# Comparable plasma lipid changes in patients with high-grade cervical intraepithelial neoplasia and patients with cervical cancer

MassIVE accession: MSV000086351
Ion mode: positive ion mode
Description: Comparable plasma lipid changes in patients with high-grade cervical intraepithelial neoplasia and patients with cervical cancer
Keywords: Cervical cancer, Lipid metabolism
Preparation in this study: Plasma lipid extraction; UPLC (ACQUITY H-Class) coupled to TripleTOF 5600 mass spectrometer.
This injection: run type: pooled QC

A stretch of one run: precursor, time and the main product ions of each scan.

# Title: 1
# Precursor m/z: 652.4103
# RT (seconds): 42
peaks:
128.9542=34
525.3105=34
528.3589=34
528.7455=34
528.8364=34
547.3071=34
652.4033=959
652.4105=1000
$$$$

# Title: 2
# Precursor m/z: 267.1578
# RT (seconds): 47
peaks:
56.0534=47
149.0537=93
183.0996=93
209.1156=145
209.1238=145
223.1406=93
249.1414=145
249.1480=238
249.1525=93
249.1882=47
249.2350=47
267.1563=1000
$$$$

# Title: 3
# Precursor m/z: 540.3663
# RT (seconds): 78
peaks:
104.1074=57
522.3550=115
540.3616=936
540.3715=1000
$$$$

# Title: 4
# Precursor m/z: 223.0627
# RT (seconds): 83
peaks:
149.0248=72
177.0559=72
190.9991=72
207.0292=924
207.0353=924
223.0610=1000
$$$$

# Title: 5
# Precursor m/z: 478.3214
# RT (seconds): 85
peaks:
88.1131=109
88.1158=168
155.1433=54
283.2118=54
300.1641=54
330.8942=54
339.9768=54
351.4301=54
356.9583=54
371.1103=54
478.3160=1000
478.3253=832
$$$$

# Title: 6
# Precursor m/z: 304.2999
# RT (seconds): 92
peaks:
113.0586=573
113.0631=382
199.1665=652
199.1725=607
287.1493=348
287.2235=348
304.3012=1000
$$$$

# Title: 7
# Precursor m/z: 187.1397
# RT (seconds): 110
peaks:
59.9962=122
104.9916=378
105.0306=122
109.1094=122
127.0519=122
127.0854=122
127.9549=122
130.1587=122
145.0975=500
169.9615=244
187.1406=1000
$$$$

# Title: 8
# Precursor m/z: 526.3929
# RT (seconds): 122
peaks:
468.3056=69
509.3562=69
509.4008=141
509.4997=34
526.3902=1000
526.3967=321
$$$$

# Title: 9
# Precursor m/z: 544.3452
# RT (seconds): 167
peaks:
59.0598=38
461.2739=38
485.2746=77
535.7820=80
544.3386=678
544.3452=1000
$$$$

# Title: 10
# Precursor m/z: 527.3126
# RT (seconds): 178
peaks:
510.3038=318
510.3166=545
510.3294=386
510.4028=318
527.3049=704
527.3114=1000
$$$$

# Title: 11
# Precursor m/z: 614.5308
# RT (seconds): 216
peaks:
281.2397=374
281.2445=374
299.2644=313
317.2597=625
317.2647=938
317.2698=1000
317.2748=816
317.2874=313
597.4966=313
614.5251=564
614.5322=503
$$$$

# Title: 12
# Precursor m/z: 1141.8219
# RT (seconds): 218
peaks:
1079.6559=92
1110.8574=138
1119.7092=92
1141.8206=991
1141.8301=1000
$$$$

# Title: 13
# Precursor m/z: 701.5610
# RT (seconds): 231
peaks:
341.1607=44
358.3345=44
660.3159=44
684.4179=89
684.5177=89
701.5527=1000
701.5602=682
701.5715=500
$$$$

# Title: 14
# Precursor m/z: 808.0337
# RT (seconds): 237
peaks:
546.3279=190
546.3345=236
546.3411=329
546.3510=616
546.3609=380
547.3653=282
808.0253=1000
808.0374=810
808.0453=667
$$$$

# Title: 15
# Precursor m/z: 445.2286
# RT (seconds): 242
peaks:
59.0633=366
59.0698=160
445.2305=1000
$$$$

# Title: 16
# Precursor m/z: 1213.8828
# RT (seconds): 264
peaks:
253.2858=33
1213.8749=1000
1213.8848=500
1213.8945=566
$$$$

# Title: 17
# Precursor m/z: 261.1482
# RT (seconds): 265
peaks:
57.0893=500
70.0414=500
149.0274=1000
177.1095=500
177.9510=500
178.0565=500
189.0155=500
200.9742=1000
201.0664=500
$$$$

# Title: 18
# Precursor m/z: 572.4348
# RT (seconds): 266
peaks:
112.1211=52
563.4147=103
563.9111=103
563.9279=160
572.4350=1000
572.4418=577
$$$$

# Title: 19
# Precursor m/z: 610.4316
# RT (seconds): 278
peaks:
355.0703=184
417.3698=412
557.3840=139
610.4327=1000
610.4397=812
$$$$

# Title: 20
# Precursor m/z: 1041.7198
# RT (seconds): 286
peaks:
917.7053=46
948.7333=92
951.0847=46
967.9827=46
971.4277=46
975.3333=46
979.7596=46
979.9011=46
980.0648=46
1041.7085=378
1041.7177=709
1041.7268=1000
$$$$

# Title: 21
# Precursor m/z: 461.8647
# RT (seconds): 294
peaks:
429.0810=436
445.0992=313
445.1112=754
445.1171=1000
445.1231=877
445.1350=564
453.3433=436
453.3553=313
461.8633=626
$$$$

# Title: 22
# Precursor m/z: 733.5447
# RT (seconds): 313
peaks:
177.1096=54
627.8452=54
629.8329=54
629.9073=54
640.5582=108
733.5343=893
733.5496=1000
$$$$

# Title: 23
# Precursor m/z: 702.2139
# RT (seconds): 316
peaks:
315.0983=144
355.0624=93
371.0880=144
371.1016=329
371.1071=282
429.0892=144
445.1195=236
667.1872=144
702.2104=1000
702.2216=569
$$$$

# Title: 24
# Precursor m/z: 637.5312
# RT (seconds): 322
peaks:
628.9653=337
637.5267=891
637.5339=1000
$$$$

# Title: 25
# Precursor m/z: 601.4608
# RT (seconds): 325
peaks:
130.1569=40
592.9117=80
601.4537=700
601.4606=536
601.4675=1000
$$$$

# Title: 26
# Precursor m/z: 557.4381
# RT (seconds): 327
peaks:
167.0852=49
548.8879=97
557.4380=1000
$$$$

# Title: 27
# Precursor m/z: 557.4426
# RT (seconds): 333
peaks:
167.0814=48
548.9006=97
557.4409=860
557.4509=1000
$$$$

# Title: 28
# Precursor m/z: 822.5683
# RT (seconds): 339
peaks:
804.5274=160
804.5435=474
804.5515=314
804.5835=211
822.5570=634
822.5692=1000
822.5773=577
$$$$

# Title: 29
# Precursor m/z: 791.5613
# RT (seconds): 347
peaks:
729.9236=115
757.5690=178
773.5224=178
773.5460=236
773.5656=236
791.5609=1000
$$$$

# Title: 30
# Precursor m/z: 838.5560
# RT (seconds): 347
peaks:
184.0741=51
752.0724=51
776.5314=51
820.5376=158
820.5497=209
838.5483=684
838.5606=1000
$$$$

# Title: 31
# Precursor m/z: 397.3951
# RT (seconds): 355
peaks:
59.0641=348
60.0662=98
321.3136=98
338.3347=152
338.3399=451
338.3477=299
397.3896=299
397.3952=549
397.4008=1000
$$$$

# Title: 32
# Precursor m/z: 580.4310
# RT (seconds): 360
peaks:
88.1094=37
302.1359=75
545.4846=116
580.4283=765
580.4385=1000
$$$$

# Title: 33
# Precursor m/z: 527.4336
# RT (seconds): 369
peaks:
221.1401=244
510.3960=244
518.8737=366
518.8866=634
518.8962=634
527.4343=1000
$$$$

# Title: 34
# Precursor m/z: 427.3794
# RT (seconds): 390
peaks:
57.0778=61
185.1107=252
185.1146=816
185.1204=374
203.1278=123
297.2513=190
315.2470=190
315.2696=123
410.3146=61
427.3799=1000
427.3857=564
$$$$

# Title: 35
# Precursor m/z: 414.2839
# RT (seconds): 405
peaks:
60.0608=75
74.0990=75
88.1145=150
256.9941=75
265.9980=75
284.1540=75
309.9680=75
331.1176=75
397.3670=150
414.2786=1000
$$$$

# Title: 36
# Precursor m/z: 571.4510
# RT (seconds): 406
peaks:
554.4531=179
562.9357=179
563.4218=179
571.4556=1000
$$$$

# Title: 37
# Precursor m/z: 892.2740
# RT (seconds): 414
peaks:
892.2177=89
892.2430=227
892.2514=271
892.2725=636
892.2809=1000
892.2936=498
892.3105=316
892.5215=89
892.5342=182
892.5553=89
892.5680=138
892.6060=89
892.6650=89
892.7284=89
$$$$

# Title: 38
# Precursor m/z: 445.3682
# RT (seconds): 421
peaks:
59.0642=356
341.0227=217
409.3392=217
428.3852=217
429.0873=356
445.3711=1000
$$$$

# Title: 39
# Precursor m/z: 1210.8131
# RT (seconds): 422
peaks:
259.1690=33
1210.8000=1000
1210.8148=596
1210.8246=629
$$$$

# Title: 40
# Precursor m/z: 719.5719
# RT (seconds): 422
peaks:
184.0645=97
184.0740=97
465.3408=198
465.3468=198
719.5704=1000
719.5779=498
$$$$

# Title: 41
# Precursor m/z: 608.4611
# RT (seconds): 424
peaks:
57.0820=54
104.1146=54
254.1866=54
369.3461=54
484.8522=54
484.8802=54
501.9305=54
502.8869=54
502.9566=54
520.8737=54
520.9252=54
543.8913=54
545.8338=54
546.7882=54
608.4595=1000
608.4664=723
$$$$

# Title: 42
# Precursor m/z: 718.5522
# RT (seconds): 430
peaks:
66.9211=53
184.0719=107
598.9363=53
600.5488=53
701.5069=107
718.5576=1000
$$$$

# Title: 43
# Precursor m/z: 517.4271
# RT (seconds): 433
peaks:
59.0642=182
517.4224=1000
517.4288=636
$$$$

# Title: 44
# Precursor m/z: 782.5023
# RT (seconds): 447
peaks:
185.0701=75
697.5050=149
697.5386=381
782.4913=1000
$$$$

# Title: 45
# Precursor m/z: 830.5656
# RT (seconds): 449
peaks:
804.5551=71
830.5588=1000
830.5710=740
$$$$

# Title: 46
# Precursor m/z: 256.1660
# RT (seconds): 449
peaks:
133.0910=109
177.1176=109
196.9136=109
214.1474=109
239.1481=1000
239.1546=446
256.1641=332
$$$$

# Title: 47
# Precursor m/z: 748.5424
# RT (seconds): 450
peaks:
253.2170=54
340.1650=54
697.5031=54
698.4960=54
704.5434=54
704.7047=54
704.8322=54
748.5364=1000
748.5441=554
$$$$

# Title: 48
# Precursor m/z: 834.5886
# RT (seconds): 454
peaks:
492.4722=122
510.4872=122
816.5629=241
816.5952=162
834.5833=869
834.5955=1000
$$$$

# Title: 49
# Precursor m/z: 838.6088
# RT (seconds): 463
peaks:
779.4792=87
780.5209=343
780.5367=512
780.5525=644
780.5683=644
780.5801=339
782.5630=128
838.6056=1000
838.6138=876
$$$$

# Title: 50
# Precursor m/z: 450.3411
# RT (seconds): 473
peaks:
59.0620=305
59.0696=115
60.0575=37
60.0619=37
60.0685=37
60.0728=37
88.1119=37
146.1511=37
406.8075=37
408.2793=78
450.3374=1000
450.3434=725
$$$$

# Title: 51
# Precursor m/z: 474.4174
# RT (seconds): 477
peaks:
59.0629=98
59.0683=201
416.3464=152
416.3579=348
416.3666=451
416.3810=152
474.4153=1000
$$$$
